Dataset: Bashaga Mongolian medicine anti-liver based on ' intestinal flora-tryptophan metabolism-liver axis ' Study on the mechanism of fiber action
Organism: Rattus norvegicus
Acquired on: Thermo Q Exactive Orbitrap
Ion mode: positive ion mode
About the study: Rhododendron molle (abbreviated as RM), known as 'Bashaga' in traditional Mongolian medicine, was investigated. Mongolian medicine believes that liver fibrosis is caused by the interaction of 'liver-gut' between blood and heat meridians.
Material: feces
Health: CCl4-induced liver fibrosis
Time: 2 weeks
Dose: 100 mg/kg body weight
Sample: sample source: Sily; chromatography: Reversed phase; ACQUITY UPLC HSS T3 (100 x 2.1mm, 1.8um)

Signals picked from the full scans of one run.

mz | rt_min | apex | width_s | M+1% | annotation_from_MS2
297.2423 | 4.46 | 3.2e6 | 9 | - |
365.3160 | 4.60 | 2.5e6 | 11 | - |
249.1847 | 4.60 | 2.3e6 | 11 | - | C16H25O2+
274.2738 | 4.64 | 1.0e7 | 11 | 16 |
359.1850 | 4.64 | 4.1e6 | 9 | 19 |
333.2422 | 4.64 | 3.5e6 | 17 | 25 | C21H33O3+
260.2583 | 4.64 | 3.0e6 | 11 | 16 |
431.3154 | 4.68 | 2.5e6 | 13 | 30 | C27H43O4+
228.2685 | 4.71 | 1.2e7 | 9 | 15 | C15H34N+
347.2215 | 4.71 | 3.0e6 | 11 | 17 |
407.2791 | 4.71 | 2.7e6 | 9 | 24 |
439.3181 | 4.75 | 3.9e6 | 11 | 25 |
250.1120 | 4.75 | 3.6e6 | 9 | - | C11H16N5S+
261.1484 | 4.78 | 5.8e6 | 9 | 17 | C16H21O3+
316.2844 | 4.78 | 3.9e6 | 9 | - |
275.1276 | 4.78 | 3.7e6 | 9 | - | C16H19O4+
469.3311 | 4.82 | 5.2e6 | 11 | 28 | C30H45O4+
487.3416 | 4.82 | 2.9e6 | 11 | 34 |
441.3362 | 4.82 | 2.7e6 | 17 | 34 |
167.1431 | 4.82 | 2.6e6 | 11 | - |
329.2472 | 4.86 | 2.5e7 | 9 | 22 | C22H33O2+
482.3298 | 4.86 | 7.6e6 | 11 | 31 | C27H48NO4S+
387.3578 | 4.86 | 6.2e6 | 9 | 22 | C22H47N2O3+
279.2317 | 4.86 | 5.6e6 | 15 | 22 | C18H31O2+
297.2423 | 4.86 | 5.3e6 | 15 | 20 |
347.2579 | 4.86 | 4.9e6 | 9 | 27 | C22H35O3+
355.2454 | 4.86 | 4.2e6 | 13 | 20 |
209.1536 | 4.86 | 3.0e6 | 9 | 13 | C13H21O2+
255.2105 | 4.86 | 2.4e6 | 9 | - |
442.3010 | 4.89 | 3.3e6 | 11 | - |
302.2689 | 4.93 | 8.5e6 | 9 | 18 |
391.2842 | 4.93 | 4.3e6 | 11 | 26 |
473.3261 | 4.97 | 2.6e6 | 17 | 31 | C29H45O5+
242.2841 | 5.04 | 2.8e6 | 11 | - | C16H36N+
387.2528 | 5.18 | 7.9e6 | 13 | 24 | C24H35O4+
274.2739 | 5.18 | 3.3e6 | 11 | 15 |
405.2634 | 5.18 | 2.6e6 | 11 | 27 |
487.3418 | 5.22 | 4.2e6 | 9 | 33 |
423.2742 | 5.22 | 3.7e6 | 11 | 23 | C24H39O6+
469.3313 | 5.22 | 3.3e6 | 9 | 29 | C30H45O4+
482.3299 | 5.22 | 2.7e6 | 9 | 30 |
413.3736 | 5.22 | 2.5e6 | 11 | 30 |
423.3216 | 5.26 | 2.1e7 | 11 | 26 | C24H43N2O4+
389.2684 | 5.26 | 1.5e7 | 11 | 26 |
445.3045 | 5.26 | 5.0e6 | 7 | 28 |
457.3311 | 5.29 | 6.5e6 | 15 | 30 | C29H45O4+
102.0343 | 5.29 | 3.4e6 | 111 | - |
595.3485 | 5.33 | 8.0e6 | 11 | 36 |
425.3412 | 5.33 | 7.5e6 | 13 | 31 | C29H45O2+
149.0234 | 5.33 | 5.9e6 | 13 | 9 |
439.3206 | 5.33 | 5.0e6 | 20 | 34 | C29H43O3+
443.3518 | 5.33 | 4.2e6 | 22 | 29 |
228.1958 | 5.33 | 2.2e6 | 11 | - | C13H26NO2+
471.3469 | 5.37 | 1.4e7 | 11 | 32 |
453.3362 | 5.37 | 8.1e6 | 11 | 33 | C30H45O3+
485.3259 | 5.37 | 5.2e6 | 13 | 28 | C30H45O5+
517.3159 | 5.37 | 3.2e6 | 9 | 33 |
330.2638 | 5.37 | 3.1e6 | 11 | - | C18H36NO4+
407.3307 | 5.37 | 2.4e6 | 13 | 31 |
500.3427 | 5.40 | 4.0e6 | 13 | 23 |
367.3316 | 5.47 | 6.4e6 | 9 | 21 | C22H43N2O2+
375.2889 | 5.51 | 5.7e7 | 11 | 25 |
318.3001 | 5.51 | 9.0e6 | 9 | 19 |
407.2790 | 5.51 | 3.4e6 | 11 | 29 | C24H39O5+
429.2608 | 5.51 | 3.1e6 | 9 | 29 |
302.3051 | 5.51 | 2.5e6 | 9 | - |
617.3301 | 5.55 | 3.7e6 | 9 | - |
270.3153 | 5.58 | 5.9e7 | 11 | - | C18H40N+
288.2895 | 5.62 | 2.0e7 | 15 | 17 |
344.3159 | 5.65 | 3.5e6 | 9 | - |
195.1379 | 5.65 | 3.1e6 | 11 | - |
413.2657 | 5.65 | 2.4e6 | 9 | - |
357.2784 | 5.69 | 1.1e9 | 11 | 26 |
339.2679 | 5.69 | 3.4e7 | 11 | 27 |
221.1534 | 5.69 | 3.2e7 | 9 | 14 | C14H21O2+
161.1324 | 5.69 | 1.6e7 | 11 | 14 | C12H17+
275.2003 | 5.69 | 1.1e7 | 11 | 21 | C18H27O2+
373.2003 | 5.69 | 8.0e6 | 9 | 21 |
175.1481 | 5.69 | 7.7e6 | 11 | 15 | C13H19+
135.1169 | 5.69 | 6.4e6 | 11 | 11 |
247.1690 | 5.69 | 6.3e6 | 11 | 15 | C16H23O2+
243.2105 | 5.69 | 5.9e6 | 11 | 16 | C18H27+
321.2574 | 5.69 | 5.3e6 | 11 | 25 | C24H33+
189.1637 | 5.69 | 5.1e6 | 11 | 12 | C14H21+
391.2106 | 5.69 | 4.8e6 | 11 | 22 |
207.1379 | 5.69 | 4.4e6 | 11 | 14 | C13H19O2+
215.1793 | 5.69 | 4.1e6 | 9 | 13 | C16H23+
147.1168 | 5.69 | 3.9e6 | 11 | 7 |
203.1794 | 5.69 | 3.6e6 | 11 | 16 |
118.0653 | 5.69 | 3.5e6 | 11 | - |
235.1690 | 5.69 | 3.4e6 | 11 | 7 |
133.1012 | 5.69 | 3.4e6 | 11 | 14 |
149.1325 | 5.69 | 3.3e6 | 11 | 16 |
289.2160 | 5.69 | 3.0e6 | 11 | 23 |
233.1534 | 5.69 | 3.0e6 | 11 | 8 |
229.1949 | 5.69 | 3.0e6 | 11 | - |
261.1846 | 5.69 | 2.9e6 | 9 | 20 |
181.1222 | 5.69 | 2.7e6 | 11 | - |
447.2183 | 5.69 | 2.6e6 | 9 | 22 |
119.0858 | 5.69 | 2.6e6 | 11 | - |
203.1429 | 5.69 | 2.6e6 | 11 | - |
201.1636 | 5.69 | 2.4e6 | 11 | - |
785.5904 | 5.69 | 2.4e6 | 9 | - |
121.1014 | 5.69 | 2.3e6 | 11 | - |
431.2762 | 5.73 | 2.7e6 | 8 | - |
281.2473 | 5.73 | 2.7e6 | 8 | 22 | C18H33O2+
475.3394 | 5.73 | 2.4e6 | 11 | 22 |
617.3298 | 5.76 | 3.6e6 | 8 | 39 |
270.3153 | 5.80 | 2.3e8 | 8 | 19 |
595.3483 | 5.80 | 5.7e6 | 13 | 56 |
407.3270 | 5.80 | 5.2e6 | 8 | 24 |
335.2577 | 5.80 | 4.2e6 | 8 | 21 |
455.3152 | 5.80 | 2.8e6 | 8 | 32 |
447.3200 | 5.80 | 2.2e6 | 8 | - |
597.3640 | 5.83 | 1.4e8 | 9 | 37 |
619.3456 | 5.83 | 4.2e7 | 9 | 37 |
180.1018 | 5.83 | 1.4e7 | 9 | 12 | C10H14NO2+
425.3403 | 5.83 | 5.0e6 | 11 | 31 | C29H45O2+
443.3516 | 5.83 | 3.7e6 | 9 | 33 |
651.2830 | 5.83 | 2.4e6 | 9 | 39 |
282.2789 | 5.87 | 1.8e7 | 9 | 18 |
300.2894 | 5.87 | 1.2e7 | 9 | 20 |
110.0204 | 5.94 | 1.0e7 | 26 | - |
102.0343 | 5.94 | 5.8e6 | 17 | - |
450.4051 | 5.94 | 4.5e6 | 9 | 28 | C27H52N3O2+
111.0394 | 5.94 | 2.5e6 | 19 | - |
501.3208 | 5.97 | 1.3e7 | 9 | 31 | C30H45O6+
483.3103 | 5.97 | 4.3e6 | 9 | 29 | C30H43O5+
391.2839 | 6.01 | 6.5e7 | 9 | 26 | C24H39O4+
373.2734 | 6.01 | 2.0e7 | 15 | 26 |
470.2960 | 6.01 | 2.9e6 | 9 | 21 |
124.0871 | 6.05 | 5.8e7 | 9 | - |
135.0805 | 6.05 | 5.4e6 | 13 | 10 | C9H11O+
123.0793 | 6.05 | 3.0e6 | 7 | - |
355.2629 | 6.08 | 1.3e7 | 15 | 25 |
111.0206 | 6.08 | 9.4e6 | 82 | - |
112.0183 | 6.08 | 3.8e6 | 82 | - |
302.3052 | 6.12 | 5.2e7 | 9 | 20 |
279.2317 | 6.12 | 4.2e6 | 11 | 17 | C18H31O2+
297.2424 | 6.12 | 4.1e6 | 11 | 19 |
284.2946 | 6.12 | 3.7e6 | 11 | 18 |
226.1225 | 6.12 | 3.3e6 | 11 | 14 | C15H16NO+
389.2684 | 6.12 | 2.3e6 | 11 | 25 |
337.2349 | 6.12 | 2.3e6 | 9 | 19 |
330.3001 | 6.19 | 4.6e6 | 9 | 21 | C19H40NO3+
425.3410 | 6.23 | 1.9e7 | 13 | 30 | C29H45O2+
407.3306 | 6.23 | 4.2e6 | 13 | 30 | C29H43O+
367.2993 | 6.23 | 2.8e6 | 9 | 25 | C26H39O+
483.3442 | 6.26 | 4.4e6 | 11 | 29 |
441.3362 | 6.26 | 4.1e6 | 11 | 30 |
357.2785 | 6.30 | 1.4e8 | 13 | 26 |
375.2890 | 6.30 | 1.7e7 | 9 | 26 |
339.2680 | 6.30 | 1.0e7 | 11 | 25 | C24H35O+
669.4900 | 6.30 | 8.6e6 | 9 | 41 |
443.3518 | 6.30 | 8.3e6 | 11 | 32 | C29H47O3+
311.1850 | 6.30 | 7.9e6 | 9 | 16 |
457.3309 | 6.30 | 7.0e6 | 9 | 34 | C29H45O4+
439.3204 | 6.30 | 4.6e6 | 9 | 28 | C29H43O3+
647.5084 | 6.30 | 3.0e6 | 9 | 38 |
466.3349 | 6.30 | 2.3e6 | 9 | 31 |
298.3466 | 6.34 | 2.5e7 | 11 | 20 |
426.2610 | 6.34 | 1.2e7 | 11 | 20 |
453.3360 | 6.34 | 7.5e6 | 11 | 29 | C30H45O3+
471.3468 | 6.34 | 3.8e6 | 11 | 36 |
418.3309 | 6.34 | 2.4e6 | 9 | 27 | C26H44NO3+
300.2895 | 6.41 | 7.3e6 | 11 | 19 |
487.3415 | 6.41 | 5.4e6 | 11 | 36 |
343.2630 | 6.41 | 3.8e6 | 11 | 23 |
316.3208 | 6.44 | 1.5e7 | 11 | 19 |
413.2658 | 6.44 | 1.3e7 | 11 | 25 |
309.2574 | 6.44 | 3.7e6 | 11 | 27 |
409.3422 | 6.44 | 2.8e6 | 11 | 27 |
376.2590 | 6.48 | 5.7e7 | 9 | 21 |
391.2838 | 6.48 | 3.8e7 | 11 | 25 |
373.2734 | 6.48 | 2.5e7 | 11 | 27 |
355.2628 | 6.48 | 1.8e7 | 11 | 26 |
398.2411 | 6.48 | 6.6e6 | 9 | 21 |
803.5418 | 6.48 | 3.9e6 | 9 | 56 |
421.3177 | 6.48 | 2.6e6 | 9 | 21 |
415.2113 | 6.59 | 5.9e6 | 9 | 26 |
528.3376 | 6.62 | 3.3e6 | 13 | 25 | C24H50NO11+
286.3103 | 6.66 | 3.5e6 | 13 | 19 |
371.2580 | 6.66 | 2.2e6 | 9 | 31 |
440.2769 | 6.81 | 3.2e7 | 11 | 21 |
443.3519 | 6.81 | 3.0e7 | 13 | 32 |
425.3411 | 6.81 | 2.1e7 | 15 | 30 | C29H45O2+
483.3442 | 6.81 | 2.0e7 | 9 | 32 |
407.3306 | 6.81 | 5.0e6 | 13 | 29 | C29H43O+
367.2993 | 6.81 | 3.9e6 | 9 | 26 |
461.3629 | 6.81 | 2.6e6 | 9 | 31 |
441.3360 | 6.84 | 4.4e7 | 11 | 31 | C29H45O3+
459.3465 | 6.84 | 1.9e7 | 9 | 31 | C29H47O4+
423.3253 | 6.84 | 1.4e7 | 15 | 29 | C29H43O2+
177.1638 | 6.84 | 5.1e6 | 11 | 12 |
328.3207 | 6.84 | 2.9e6 | 9 | 22 |
413.3412 | 6.84 | 2.7e6 | 11 | 31 | C28H45O2+
385.3422 | 6.84 | 2.5e6 | 9 | 27 |
233.1535 | 6.84 | 2.5e6 | 9 | 14 |
310.3101 | 6.84 | 2.4e6 | 9 | 24 |
247.1691 | 6.84 | 2.2e6 | 13 | 20 |
